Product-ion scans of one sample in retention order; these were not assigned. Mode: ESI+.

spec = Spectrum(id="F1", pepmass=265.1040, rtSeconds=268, mz=[265.1042, 251.1705, 241.0901, 241.0289, 207.1287, 207.0919, 205.1952, 202.8763, 174.0848, 163.0756, 156.0828, 134.9972, 133.0885, 115.1143, 105.0671], RelativeIntensity=[1000, 45, 49, 37, 51, 61, 49, 45, 94, 47, 112, 47, 57, 45, 59])

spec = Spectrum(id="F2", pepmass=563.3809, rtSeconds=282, mz=[563.3751, 561.7512, 561.3132, 560.3674, 526.1635, 522.9851, 482.1668, 473.1095, 417.1850, 389.2427, 333.8784, 328.2036, 314.8510, 301.9621, 290.1677, 287.8999, 270.8844, 252.1480, 226.0631, 209.1190, 208.0143, 188.1205, 148.0089, 139.8869, 124.0831, 117.0712, 102.0680, 89.0513], RelativeIntensity=[1000, 75, 143, 88, 81, 78, 98, 75, 85, 98, 94, 81, 107, 101, 88, 78, 68, 68, 81, 111, 68, 104, 98, 94, 134, 81, 111, 68])

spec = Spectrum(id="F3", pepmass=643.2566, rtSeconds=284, mz=[643.2596, 641.3175, 627.4729, 624.3430, 613.2836, 578.0760, 574.3107, 539.2008, 527.2637, 519.7227, 436.2137, 416.3553, 385.1447, 381.1974, 380.2289, 367.1951, 358.2993, 347.1267, 341.2280, 313.1237, 299.1061, 295.1629, 271.1441, 243.1075, 234.0202, 206.1603, 169.1235, 130.0993], RelativeIntensity=[1000, 114, 83, 91, 71, 68, 68, 86, 114, 76, 76, 68, 116, 68, 76, 81, 73, 76, 83, 78, 88, 81, 88, 76, 71, 76, 86, 73])

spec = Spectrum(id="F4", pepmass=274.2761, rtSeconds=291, mz=[274.2732, 256.2619, 240.9861, 240.1246, 231.9718, 230.0186, 209.8992, 188.0259, 147.0776], RelativeIntensity=[1000, 120, 90, 50, 42, 50, 40, 75, 75])

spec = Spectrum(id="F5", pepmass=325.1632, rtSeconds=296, mz=[325.1613, 323.2573, 323.1915, 323.1633, 308.8859, 305.1844, 278.0953, 273.0229, 265.1908, 265.1408, 260.9342, 251.1643, 248.1010, 243.1569, 234.1283, 205.1578, 187.1499, 185.0274, 183.1284, 174.9923, 163.1620, 147.1155, 129.1011, 123.1146, 107.0866, 98.9821, 93.0707, 92.0369], RelativeIntensity=[1000, 45, 134, 74, 52, 78, 54, 60, 78, 43, 56, 48, 48, 83, 48, 62, 45, 39, 60, 78, 87, 39, 54, 95, 74, 43, 43, 62])

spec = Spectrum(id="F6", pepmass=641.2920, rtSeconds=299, mz=[641.2843, 581.3616, 567.2798, 543.7151, 516.2980, 491.2658, 429.7477, 428.1233, 405.7126, 396.6933, 378.2524, 366.2209, 343.1333, 340.2353, 325.2057, 323.1618, 317.1523, 313.2764, 309.1917, 259.2098, 238.0786, 234.9728, 221.1230, 211.0572, 186.1190, 113.0566, 109.0997, 89.0575], RelativeIntensity=[139, 83, 75, 75, 111, 97, 94, 100, 97, 94, 66, 83, 1000, 86, 83, 102, 75, 163, 72, 69, 66, 66, 64, 69, 83, 83, 72, 72])

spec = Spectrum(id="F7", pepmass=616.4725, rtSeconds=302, mz=[613.3589, 600.4577, 599.4481, 540.0088, 475.9942, 413.9687, 409.1581, 393.9691, 373.9572, 351.9583, 333.9454, 332.8974, 331.9539, 329.9577, 311.9500, 291.9418, 290.9305, 289.9451, 287.9487, 274.9334, 269.9378, 265.9478, 252.9271, 246.9217, 243.9403, 232.9194, 229.9221, 212.9133], RelativeIntensity=[397, 314, 449, 1000, 545, 429, 353, 885, 404, 327, 359, 353, 449, 551, 359, 551, 506, 391, 385, 897, 750, 442, 391, 833, 750, 513, 397, 397])

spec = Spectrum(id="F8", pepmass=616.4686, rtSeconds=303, mz=[616.4615, 614.2737, 599.4347, 558.0312, 540.0010, 477.9938, 475.9871, 455.9901, 413.9790, 393.9648, 351.9606, 331.9511, 329.9596, 290.9283, 289.9404, 287.9471, 267.9397, 265.9495, 248.9180, 247.9370, 246.9211, 245.9361, 243.9440, 241.9474, 212.9132, 204.9750, 117.0886, 85.0666], RelativeIntensity=[1000, 180, 436, 236, 374, 200, 216, 207, 229, 249, 164, 285, 187, 161, 413, 620, 331, 161, 341, 249, 154, 479, 249, 164, 151, 193, 334, 180])

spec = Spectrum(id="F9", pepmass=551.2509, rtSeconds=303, mz=[551.2466, 543.0159, 533.1121, 491.2230, 431.2088, 421.1978, 392.7907, 391.7472, 386.0959, 385.0900, 372.1848, 371.1886, 343.1342, 319.3102, 255.1691, 251.1397, 194.0479, 193.0502, 187.1514, 183.1176, 174.1154, 153.0499, 149.0237, 145.1019, 143.0881, 129.0680, 123.0793, 107.0833], RelativeIntensity=[1000, 126, 82, 156, 307, 77, 79, 82, 93, 252, 82, 145, 107, 79, 112, 96, 74, 775, 140, 74, 96, 93, 504, 167, 82, 88, 99, 74])

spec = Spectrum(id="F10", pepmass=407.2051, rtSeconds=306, mz=[407.2081, 405.2914, 405.2085, 389.2627, 373.2740, 356.2652, 355.2596, 349.1881, 348.1859, 347.1937, 344.1292, 313.2164, 310.2696, 292.1750, 287.1553, 264.8681, 243.1678, 233.1523, 227.1747, 221.1492, 221.1308, 185.0638, 155.1429, 149.1321, 141.0959, 125.0969, 121.1049, 93.0694], RelativeIntensity=[1000, 62, 73, 80, 188, 87, 167, 108, 69, 108, 62, 87, 94, 62, 62, 87, 122, 73, 142, 80, 69, 73, 76, 188, 115, 118, 135, 66])

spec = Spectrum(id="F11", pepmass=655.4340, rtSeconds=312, mz=[655.4330, 653.2766, 616.9977, 459.2184, 420.6572, 390.2803, 389.2694, 372.2621, 371.2561, 358.1520, 357.1499, 353.2442, 353.2093, 345.1345, 343.1300, 335.2260, 326.2599, 325.2499, 267.1676, 244.1731, 242.2891, 230.1290, 213.1626, 199.1465, 147.1199, 121.0961, 110.0944, 98.9852], RelativeIntensity=[285, 349, 74, 67, 70, 155, 523, 240, 1000, 102, 344, 78, 115, 74, 235, 70, 124, 344, 115, 67, 67, 65, 207, 122, 72, 87, 74, 89])

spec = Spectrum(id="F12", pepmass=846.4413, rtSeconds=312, mz=[437.1930, 433.2413, 432.2367, 416.2124, 415.2106, 281.1390, 147.0674, 135.0800, 119.0861], RelativeIntensity=[263, 73, 290, 189, 1000, 149, 34, 146, 417])

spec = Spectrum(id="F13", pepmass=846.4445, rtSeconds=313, mz=[746.2952, 676.3530, 675.0716, 643.4216, 553.2791, 438.1845, 437.1925, 434.2459, 433.2421, 432.2400, 417.2106, 416.2143, 415.3790, 415.2112, 294.9873, 281.1405, 263.1264, 239.1762, 161.1368, 147.0625, 135.0800, 129.0521, 120.0935, 119.0857, 119.0593, 111.0404, 94.9930, 85.0280], RelativeIntensity=[34, 35, 31, 32, 35, 37, 434, 55, 39, 436, 37, 325, 34, 1000, 31, 143, 41, 37, 40, 33, 294, 83, 100, 978, 33, 45, 34, 35])

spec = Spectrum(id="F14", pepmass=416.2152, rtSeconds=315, mz=[416.2163, 239.1788, 161.1338, 135.0798, 129.0532, 120.0874, 119.0856, 91.0550], RelativeIntensity=[56, 32, 36, 183, 75, 36, 1000, 35])

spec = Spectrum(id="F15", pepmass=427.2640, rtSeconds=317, mz=[425.3302, 425.2029, 409.2258, 408.2667, 408.2366, 405.1540, 380.1476, 369.2449, 311.1381, 287.2496, 286.2458, 285.2401, 255.2317, 254.2495, 229.2159, 227.1346, 216.0676, 199.0541, 185.0284, 165.1277, 155.0117, 151.1510, 151.0248, 121.1017, 98.9835, 89.0592, 85.1012, 80.0195], RelativeIntensity=[40, 81, 52, 59, 40, 37, 55, 43, 40, 69, 70, 1000, 34, 125, 37, 47, 38, 54, 40, 43, 47, 40, 37, 38, 41, 41, 41, 44])

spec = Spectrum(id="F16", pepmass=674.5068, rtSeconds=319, mz=[674.5093, 672.4943, 671.3265, 670.3148, 657.5126, 648.3495, 570.3091, 556.3057, 552.0634, 528.2900, 507.0659, 442.9193, 407.2999, 360.1529, 359.1413, 358.1620, 357.1488, 349.1764, 343.8423, 337.1934, 315.1735, 247.1616, 245.1375, 175.1328, 173.1359, 133.0913, 131.1597, 117.0871], RelativeIntensity=[1000, 156, 295, 168, 168, 145, 145, 191, 162, 179, 208, 156, 208, 399, 220, 173, 769, 156, 156, 162, 145, 197, 145, 566, 156, 197, 145, 647])

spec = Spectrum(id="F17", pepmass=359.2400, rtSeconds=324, mz=[359.2418, 357.1463, 313.1520, 278.1338, 278.1042, 275.2133, 247.1627, 241.2392, 241.0484, 238.7872, 213.1577, 187.1439, 179.1814, 167.1092, 127.1117, 120.0844, 99.9829], RelativeIntensity=[1000, 472, 60, 50, 50, 100, 55, 52, 68, 88, 50, 52, 60, 75, 50, 80, 55])

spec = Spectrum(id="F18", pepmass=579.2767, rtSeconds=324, mz=[579.2827, 577.3902, 576.9866, 576.3887, 521.2844, 519.2529, 474.2663, 461.2469, 461.2168, 459.2290, 403.2458, 399.2044, 343.1931, 341.2143, 339.1891, 338.2220, 324.3418, 321.2060, 267.1945, 242.2027, 237.0761, 234.1301, 215.1322, 213.1552, 145.1011, 131.0874, 99.0882, 98.9875], RelativeIntensity=[1000, 190, 99, 150, 102, 159, 99, 113, 85, 136, 79, 96, 79, 91, 91, 82, 82, 181, 218, 88, 82, 108, 85, 110, 76, 91, 79, 181])

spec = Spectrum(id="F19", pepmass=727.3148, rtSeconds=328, mz=[727.3208, 725.3325, 707.3182, 703.2928, 692.8901, 667.2890, 665.2997, 627.2661, 623.3176, 607.2650, 605.2928, 603.3685, 547.2752, 529.2674, 480.2579, 413.2681, 409.7599, 409.2176, 401.1756, 375.1441, 371.1544, 256.0365, 241.1672, 225.1645, 223.0993, 221.0099, 141.0659, 89.0618], RelativeIntensity=[1000, 254, 65, 128, 63, 221, 132, 63, 65, 113, 158, 67, 76, 65, 63, 106, 69, 63, 74, 74, 67, 74, 74, 187, 69, 63, 102, 74])

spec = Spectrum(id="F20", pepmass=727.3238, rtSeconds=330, mz=[727.3135, 725.3337, 723.3531, 721.2969, 706.6670, 685.4420, 667.3064, 665.3171, 627.1027, 622.1707, 607.0422, 605.3180, 487.2356, 427.2020, 351.0949, 309.2028, 283.2097, 263.1767, 258.1939, 256.1696, 245.1237, 225.1595, 183.1194, 180.0878, 169.1014, 165.1553, 160.1184, 145.1035], RelativeIntensity=[1000, 857, 83, 114, 85, 100, 311, 157, 103, 83, 85, 85, 122, 114, 83, 94, 259, 77, 80, 85, 80, 137, 100, 91, 125, 85, 85, 88])

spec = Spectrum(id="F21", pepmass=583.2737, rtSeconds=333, mz=[583.2765, 581.2943, 558.0143, 552.6479, 524.2525, 523.2512, 523.2024, 522.2801, 521.2667, 520.2485, 463.2264, 462.1207, 461.2643, 461.2142, 423.2409, 403.2046, 402.7003, 401.2290, 343.1863, 263.1987, 261.2275, 259.1996, 243.1570, 201.1663, 186.0924, 159.1143, 145.0993, 119.0876], RelativeIntensity=[1000, 878, 54, 39, 52, 191, 39, 133, 111, 40, 82, 46, 121, 48, 35, 38, 50, 101, 77, 38, 49, 46, 45, 137, 55, 43, 49, 50])

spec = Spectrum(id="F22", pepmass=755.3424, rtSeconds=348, mz=[755.3502, 753.3674, 752.3466, 751.3642, 731.3377, 696.3203, 695.3279, 693.3491, 635.3027, 633.3235, 607.3651, 575.2880, 573.3003, 516.2745, 515.2708, 514.2826, 513.2891, 455.2388, 453.2621, 409.7112, 395.2122, 393.2396, 195.1082, 175.1382, 159.1180, 155.0859, 135.1181, 133.0882], RelativeIntensity=[1000, 480, 67, 145, 67, 104, 183, 171, 102, 135, 60, 95, 76, 92, 155, 88, 102, 60, 59, 69, 112, 83, 59, 66, 79, 133, 100, 86])

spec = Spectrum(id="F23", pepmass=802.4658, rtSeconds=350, mz=[770.4422, 732.6505, 727.4119, 632.2971, 599.3226, 537.8315, 493.3050, 481.2125, 477.2787, 476.2771, 453.2440, 450.1646, 439.2180, 437.2341, 434.2367, 433.2323, 415.2278, 415.1790, 313.2710, 312.1256, 264.1813, 256.9679, 242.2821, 219.1268, 195.0031, 171.0114, 133.0859, 89.0571], RelativeIntensity=[53, 53, 67, 55, 57, 82, 53, 64, 305, 1000, 60, 53, 71, 53, 89, 688, 94, 57, 119, 55, 53, 71, 53, 57, 55, 64, 105, 98])

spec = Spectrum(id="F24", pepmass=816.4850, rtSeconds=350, mz=[812.5089, 812.4312, 811.4612, 768.4702, 756.3951, 755.4219, 670.4035, 562.7833, 515.2960, 491.2029, 478.2578, 478.2346, 477.2800, 476.2798, 434.2366, 433.2316, 433.1754, 415.2233, 314.2763, 313.2746, 251.0794, 225.1654, 225.0295, 203.1230, 197.9823, 177.1167, 145.9964, 120.9683], RelativeIntensity=[60, 50, 51, 60, 77, 50, 57, 54, 69, 50, 57, 50, 255, 1000, 81, 380, 96, 164, 83, 104, 50, 72, 50, 48, 53, 74, 50, 51])

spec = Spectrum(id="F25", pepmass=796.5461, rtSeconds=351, mz=[796.5471, 793.2287, 766.1105, 715.5087, 707.8570, 679.3771, 677.0068, 675.4388, 616.0027, 574.3484, 565.7728, 557.3250, 547.2813, 525.9380, 455.2953, 454.2921, 436.2749, 433.2405, 433.1911, 393.2396, 313.2815, 273.1563, 227.1799, 155.0073, 149.1350, 135.1148, 133.0912, 89.0630], RelativeIntensity=[1000, 45, 45, 49, 48, 41, 51, 48, 49, 38, 40, 38, 38, 46, 79, 275, 60, 103, 78, 40, 108, 38, 41, 41, 46, 50, 41, 45])

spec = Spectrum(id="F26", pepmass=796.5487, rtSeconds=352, mz=[796.5491, 794.4528, 793.5644, 793.4933, 792.5951, 781.6220, 774.7718, 625.9058, 615.3106, 582.3280, 543.2836, 456.3296, 455.3066, 454.2992, 447.2979, 445.2483, 439.2317, 437.2654, 434.9826, 385.1746, 371.1602, 355.7020, 313.2748, 261.2166, 159.1174, 125.0583, 117.0896, 86.0947], RelativeIntensity=[1000, 56, 28, 31, 88, 27, 39, 25, 50, 41, 25, 51, 34, 165, 37, 28, 26, 41, 25, 24, 33, 35, 54, 24, 34, 24, 31, 25])

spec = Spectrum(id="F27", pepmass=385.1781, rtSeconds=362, mz=[385.1781, 369.3589, 369.3179, 360.2416, 347.2043, 344.2208, 342.2153, 341.2019, 340.1869, 306.1742, 268.1307, 221.0937, 205.1921, 181.0253, 171.0133, 166.0954, 165.0867, 149.1227, 95.0923, 91.0568, 85.0657, 81.0699], RelativeIntensity=[1000, 22, 24, 29, 26, 30, 87, 59, 24, 32, 43, 28, 26, 22, 37, 42, 29, 64, 39, 39, 59, 43])

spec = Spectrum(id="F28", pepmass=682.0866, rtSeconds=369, mz=[682.0862, 680.4339, 680.0998, 679.4387, 676.4155, 676.0793, 674.7570, 495.2571, 451.2350, 407.2050, 300.1906, 291.2336, 247.2036, 243.1510, 232.1280, 221.1338, 210.1144, 196.1080, 191.1069, 177.1116, 166.0884, 165.0876, 144.0771, 133.0854, 124.0805, 121.0614, 89.0592, 85.1025], RelativeIntensity=[1000, 524, 549, 141, 99, 131, 315, 116, 115, 98, 95, 252, 306, 134, 134, 141, 94, 104, 112, 484, 146, 156, 190, 802, 141, 113, 537, 97])

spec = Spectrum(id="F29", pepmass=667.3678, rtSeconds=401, mz=[667.3661, 665.3855, 664.3729, 663.4596, 647.9936, 608.3448, 607.3518, 606.3821, 569.3450, 548.3237, 547.3195, 545.3110, 488.3078, 487.3000, 427.2950, 425.2707, 367.2378, 327.2000, 325.2757, 292.2316, 285.2596, 243.1479, 229.1918, 201.1706, 200.1549, 199.0400, 133.0848, 119.0846], RelativeIntensity=[1000, 274, 78, 49, 37, 50, 240, 30, 29, 45, 148, 32, 94, 46, 68, 52, 29, 33, 54, 32, 31, 30, 56, 36, 29, 30, 56, 27])

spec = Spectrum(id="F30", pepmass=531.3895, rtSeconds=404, mz=[531.3871, 481.2661, 411.2859, 358.3530, 355.2628, 351.2785, 333.7138, 333.2786, 333.1860, 309.1648, 276.1557, 232.1241, 231.2083, 221.1428, 188.1007, 187.1504, 178.1143, 177.1087, 173.1416, 162.1449, 161.1308, 151.0903, 133.0866, 131.0742, 130.8629, 113.1335, 107.0848, 101.0834], RelativeIntensity=[1000, 39, 58, 54, 41, 42, 42, 39, 41, 42, 45, 39, 93, 52, 42, 36, 39, 44, 55, 61, 65, 64, 84, 38, 45, 51, 46, 46])

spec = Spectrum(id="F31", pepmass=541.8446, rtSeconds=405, mz=[541.8494, 539.8503, 539.5986, 539.3706, 538.8583, 498.2989, 439.2355, 384.3028, 363.2907, 332.6960, 327.2787, 323.2303, 279.7112, 262.1813, 243.1505, 216.1875, 188.1042, 177.1139, 166.0895, 155.1045, 144.0764, 133.0874, 131.0451, 102.0698, 91.0736, 89.0559, 86.1067, 85.1038], RelativeIntensity=[1000, 107, 138, 279, 118, 87, 123, 95, 89, 102, 84, 135, 102, 105, 84, 100, 97, 120, 166, 107, 135, 143, 87, 263, 97, 159, 97, 174])

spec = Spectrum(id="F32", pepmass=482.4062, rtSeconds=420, mz=[482.4098, 479.3176, 467.3871, 466.3815, 465.3780, 371.1112, 315.2936, 300.0665, 283.1725, 272.2708, 271.2775, 232.1422, 227.2192, 223.0639, 221.1365, 219.8752, 219.1244, 202.1708, 195.1226, 183.2110, 177.1126, 151.1014, 133.1065, 133.0852, 117.0913, 111.1144, 89.0607, 85.0990], RelativeIntensity=[638, 50, 72, 175, 1000, 56, 41, 38, 293, 68, 43, 68, 33, 120, 36, 35, 39, 41, 70, 43, 218, 79, 33, 222, 33, 86, 349, 64])

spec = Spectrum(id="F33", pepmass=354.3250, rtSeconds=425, mz=[352.3190, 352.2568, 349.3025, 338.3673, 338.3377, 335.2570, 332.3229, 331.3033, 321.2971, 313.2916, 283.1569, 234.2333, 211.1706, 199.0442, 197.1730, 195.2074, 175.1537, 150.0947, 149.1344, 133.0647, 131.0832, 119.0728, 117.0756, 108.0555, 90.9453, 83.0865, 79.0203, 77.0045], RelativeIntensity=[78, 78, 92, 81, 230, 102, 71, 1000, 92, 393, 68, 78, 78, 78, 108, 85, 102, 78, 92, 78, 81, 115, 102, 108, 95, 102, 71, 186])

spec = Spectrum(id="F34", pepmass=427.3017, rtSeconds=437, mz=[427.3014, 425.2887, 423.9787, 423.2613, 420.9143, 395.3445, 387.1192, 385.7403, 381.2050, 369.3037, 369.2668, 346.4170, 328.8801, 269.2296, 263.2404, 247.0780, 233.0531, 194.1527, 172.2007, 167.0870, 167.0585, 166.0864, 162.1396, 137.1277, 120.0810, 107.0915, 103.0487, 99.0824], RelativeIntensity=[1000, 19, 17, 27, 26, 35, 19, 21, 28, 38, 23, 23, 16, 26, 16, 21, 41, 26, 25, 34, 30, 160, 27, 27, 62, 35, 35, 26])

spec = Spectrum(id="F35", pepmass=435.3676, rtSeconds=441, mz=[435.3636, 433.2747, 433.2180, 417.3315, 391.3403, 377.2539, 365.8229, 353.1910, 347.3149, 285.2821, 282.0928, 241.2519, 240.1563, 239.1478, 237.1271, 233.2262, 204.0603, 177.1090, 154.0861, 151.0986, 141.1670, 133.0853, 109.1023, 100.1181, 98.9849, 90.0609, 89.0608, 85.1003], RelativeIntensity=[661, 126, 80, 84, 332, 80, 91, 143, 129, 192, 91, 105, 105, 787, 101, 112, 77, 199, 108, 224, 84, 1000, 77, 105, 644, 119, 832, 203])

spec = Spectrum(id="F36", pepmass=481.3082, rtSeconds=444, mz=[481.3102, 479.3970, 479.3215, 476.3499, 435.2275, 351.2012, 329.1886, 318.1785, 286.1525, 283.2596, 221.1168, 211.1151, 210.1213, 206.1201, 197.2240, 188.1072, 178.0768, 177.1049, 175.1451, 173.0044, 166.0930, 145.1033, 145.0844, 133.0852, 122.0621, 117.0927, 113.1349, 89.0589], RelativeIntensity=[1000, 62, 38, 36, 53, 42, 34, 44, 34, 264, 45, 52, 84, 38, 33, 34, 40, 49, 34, 42, 90, 55, 37, 88, 51, 73, 41, 173])

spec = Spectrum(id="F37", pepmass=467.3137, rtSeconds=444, mz=[465.3171, 439.2423, 352.6609, 351.7089, 351.2077, 327.2903, 323.2728, 309.1856, 299.2927, 298.1713, 283.2612, 236.2447, 233.1790, 232.1216, 221.1334, 217.1945, 177.1137, 168.1103, 168.0691, 166.0797, 155.0987, 144.0719, 133.0847, 131.0865, 126.0257, 124.0830, 110.1074, 89.0615], RelativeIntensity=[207, 190, 240, 224, 252, 196, 257, 207, 385, 246, 279, 212, 212, 184, 274, 201, 441, 224, 224, 274, 324, 224, 1000, 212, 240, 212, 212, 609])

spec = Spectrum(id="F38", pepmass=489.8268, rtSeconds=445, mz=[489.8233, 487.3703, 478.3293, 471.3634, 455.3273, 399.2693, 373.2103, 363.3498, 289.1654, 283.1765, 260.1531, 241.1400, 232.1375, 221.1369, 217.1053, 214.1869, 207.1681, 188.0980, 177.1066, 166.0898, 133.0839, 127.1503, 124.0826, 123.1062, 115.0744, 113.1281, 97.0974, 89.0594], RelativeIntensity=[1000, 58, 63, 65, 54, 65, 101, 74, 80, 54, 78, 74, 87, 54, 56, 72, 76, 121, 112, 69, 89, 83, 54, 94, 63, 65, 60, 143])

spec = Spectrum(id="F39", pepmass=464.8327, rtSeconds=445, mz=[464.8275, 463.3022, 456.3350, 351.7061, 351.2021, 349.0805, 317.1881, 299.0311, 293.2300, 276.1491, 254.1354, 237.0770, 223.0576, 211.2347, 209.0140, 208.8002, 208.0633, 201.1651, 188.1025, 176.1533, 166.0899, 155.0993, 137.1366, 121.1027, 111.1148, 97.1024, 89.0589, 79.0555], RelativeIntensity=[297, 584, 495, 1000, 475, 267, 287, 337, 317, 267, 564, 307, 346, 257, 267, 248, 446, 406, 505, 267, 822, 297, 257, 356, 267, 248, 921, 287])

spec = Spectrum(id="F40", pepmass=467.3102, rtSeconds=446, mz=[467.3108, 465.2882, 465.2105, 456.8184, 456.3178, 352.2157, 351.2052, 307.1758, 302.8389, 283.2577, 276.1539, 241.1342, 239.1504, 231.1949, 221.1421, 219.1250, 211.2383, 208.0602, 177.1122, 168.1047, 155.0990, 146.0909, 133.1038, 133.0855, 122.0641, 117.0902, 89.0580, 87.0443], RelativeIntensity=[1000, 56, 40, 41, 93, 50, 106, 39, 33, 58, 36, 32, 40, 31, 43, 30, 53, 36, 146, 98, 59, 33, 33, 126, 43, 56, 193, 42])

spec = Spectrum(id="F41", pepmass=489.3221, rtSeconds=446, mz=[489.3242, 487.7914, 487.3230, 486.3557, 481.2546, 478.8305, 478.3351, 469.3502, 419.2130, 371.9426, 361.2195, 355.2643, 301.2803, 291.2331, 283.2637, 254.1357, 232.1326, 221.1457, 186.9870, 173.0832, 166.0872, 155.1771, 133.0851, 131.0532, 93.0700, 89.0585, 85.0994, 80.0558], RelativeIntensity=[1000, 87, 91, 70, 70, 85, 222, 60, 56, 60, 52, 52, 56, 56, 186, 56, 120, 56, 68, 72, 54, 89, 238, 66, 62, 91, 108, 135])

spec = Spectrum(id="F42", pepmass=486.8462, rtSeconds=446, mz=[486.8422, 485.2454, 484.3826, 478.3214, 454.3240, 397.2514, 385.2005, 377.2077, 373.2213, 362.2165, 308.2855, 276.1565, 225.1643, 221.1377, 211.2190, 210.1120, 183.0762, 179.1224, 177.1119, 155.0952, 133.0821, 123.1204, 105.0713, 102.0700, 96.0855, 89.0612, 87.0433, 81.0669], RelativeIntensity=[432, 446, 365, 432, 365, 406, 406, 729, 811, 567, 338, 406, 338, 1000, 365, 473, 446, 473, 419, 406, 514, 514, 406, 392, 338, 527, 392, 500])

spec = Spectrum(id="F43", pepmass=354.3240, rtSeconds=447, mz=[352.2867, 350.3238, 346.2700, 333.2899, 332.3094, 332.2809, 331.3040, 331.1865, 330.8173, 329.2817, 313.2876, 296.2811, 295.2662, 255.2178, 235.1862, 197.0397, 176.1566, 159.1123, 149.1041, 147.1149, 147.0852, 104.0589, 101.0408, 100.0610, 89.0438, 83.0845, 79.0210, 77.0074], RelativeIntensity=[58, 86, 55, 76, 272, 58, 1000, 55, 73, 73, 174, 55, 58, 101, 95, 86, 95, 58, 92, 61, 83, 61, 116, 83, 98, 159, 61, 89])

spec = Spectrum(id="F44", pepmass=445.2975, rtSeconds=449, mz=[445.2991, 443.3409, 443.2875, 434.8140, 427.3661, 402.7566, 399.3216, 331.0906, 325.2817, 305.2800, 289.2151, 283.1746, 258.2454, 255.2312, 244.0965, 232.1338, 203.1447, 203.1052, 195.1281, 192.1096, 177.1111, 164.0586, 137.0948, 133.1487, 95.0849, 87.0435, 85.0998, 79.0561], RelativeIntensity=[1000, 92, 57, 50, 103, 44, 57, 44, 80, 69, 92, 71, 50, 57, 39, 53, 48, 50, 69, 48, 69, 46, 46, 39, 62, 67, 85, 41])

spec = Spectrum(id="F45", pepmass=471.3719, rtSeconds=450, mz=[469.3094, 468.3839, 468.3153, 451.2211, 437.2934, 377.1211, 333.1983, 321.7464, 314.0105, 304.1316, 287.1403, 262.1523, 243.1699, 235.9806, 205.0970, 188.0716, 183.1168, 166.1719, 153.1593, 130.0634, 102.0925, 89.0576], RelativeIntensity=[889, 378, 578, 400, 400, 400, 667, 533, 400, 467, 556, 556, 356, 1000, 400, 378, 644, 600, 444, 644, 511, 667])

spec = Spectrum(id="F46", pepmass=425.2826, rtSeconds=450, mz=[423.2892, 423.1916, 381.3259, 331.2911, 299.8210, 299.2196, 285.2654, 281.1312, 275.2014, 212.2475, 207.2091, 203.1363, 203.1058, 177.1634, 174.1039, 165.0919, 162.0963, 151.1106, 144.0701, 133.0847, 133.0461, 132.9490, 83.0819], RelativeIntensity=[1000, 308, 308, 369, 569, 415, 277, 415, 308, 539, 308, 400, 431, 354, 323, 754, 354, 385, 431, 508, 261, 323, 261])

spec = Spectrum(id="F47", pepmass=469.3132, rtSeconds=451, mz=[469.3138, 467.3819, 467.3168, 466.5305, 466.2987, 450.2532, 425.2891, 422.3418, 411.3013, 398.8264, 389.3155, 352.1944, 345.0100, 341.2751, 326.9873, 303.1464, 272.1927, 267.1458, 261.2020, 205.0954, 201.1615, 192.1838, 182.9021, 155.1400, 147.0968, 133.0843, 118.0968, 95.0828], RelativeIntensity=[1000, 14, 36, 18, 12, 10, 12, 13, 16, 13, 14, 13, 17, 14, 15, 16, 14, 10, 16, 12, 17, 10, 11, 12, 16, 14, 18, 15])

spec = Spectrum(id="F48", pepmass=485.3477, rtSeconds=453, mz=[485.3471, 483.3312, 482.3958, 482.3260, 480.5202, 478.3349, 428.3519, 427.3347, 411.3040, 358.7880, 336.3287, 318.0941, 295.2274, 283.2640, 161.1340], RelativeIntensity=[1000, 52, 37, 39, 29, 23, 36, 36, 39, 39, 34, 29, 25, 51, 26])

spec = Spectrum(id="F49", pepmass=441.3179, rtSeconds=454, mz=[441.3215, 439.2237, 438.5075, 423.2152, 398.0732, 383.2776, 380.2693, 379.2077, 375.0630, 341.1162, 337.3241, 336.3264, 322.2854, 312.1892, 302.2952, 277.2164, 261.2543, 227.1876, 227.0903, 165.1659, 151.1131, 121.1054, 116.0811, 98.9796, 95.0844], RelativeIntensity=[1000, 75, 91, 46, 43, 48, 64, 59, 72, 78, 54, 62, 62, 80, 62, 46, 72, 51, 59, 64, 51, 94, 80, 86, 78])

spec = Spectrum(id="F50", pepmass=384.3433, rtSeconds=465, mz=[382.3629, 367.3352, 339.3376, 338.3413, 338.2627, 337.2404, 335.7248, 322.3238, 321.3159, 240.2218, 232.1484, 212.1941, 179.1456, 177.1614, 170.1564, 168.1433, 167.1469, 163.1465, 152.1495, 139.1144, 138.1354, 135.1170, 132.0951, 114.0898, 111.1137, 87.0437, 83.0864, 81.0698], RelativeIntensity=[35, 44, 151, 1000, 99, 67, 48, 38, 92, 48, 51, 44, 36, 39, 62, 53, 46, 90, 38, 67, 49, 35, 59, 46, 59, 89, 125, 44])

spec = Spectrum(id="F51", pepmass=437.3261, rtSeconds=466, mz=[437.3235, 430.3317, 422.1427, 420.3763, 418.7880, 380.2227, 377.0514, 291.2245, 267.1677, 261.2416, 239.1558, 237.7339, 229.0457, 214.9964, 202.8795, 192.1189, 172.1159, 123.1174, 121.1013, 116.9995, 109.9851, 99.1153, 98.9833, 93.0687], RelativeIntensity=[663, 41, 35, 40, 38, 53, 60, 48, 45, 45, 45, 33, 51, 43, 36, 50, 61, 46, 53, 46, 48, 48, 1000, 58])

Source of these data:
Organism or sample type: Homo sapiens
Acquired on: maXis impact HD
Preparation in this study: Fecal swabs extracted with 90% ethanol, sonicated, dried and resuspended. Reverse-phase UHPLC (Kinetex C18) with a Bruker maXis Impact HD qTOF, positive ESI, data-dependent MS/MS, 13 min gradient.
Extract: 90% ethanol-water
Material: stool (fecal swab)
Method: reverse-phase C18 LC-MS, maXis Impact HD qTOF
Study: American Gut Phase 1 - Metabolomics
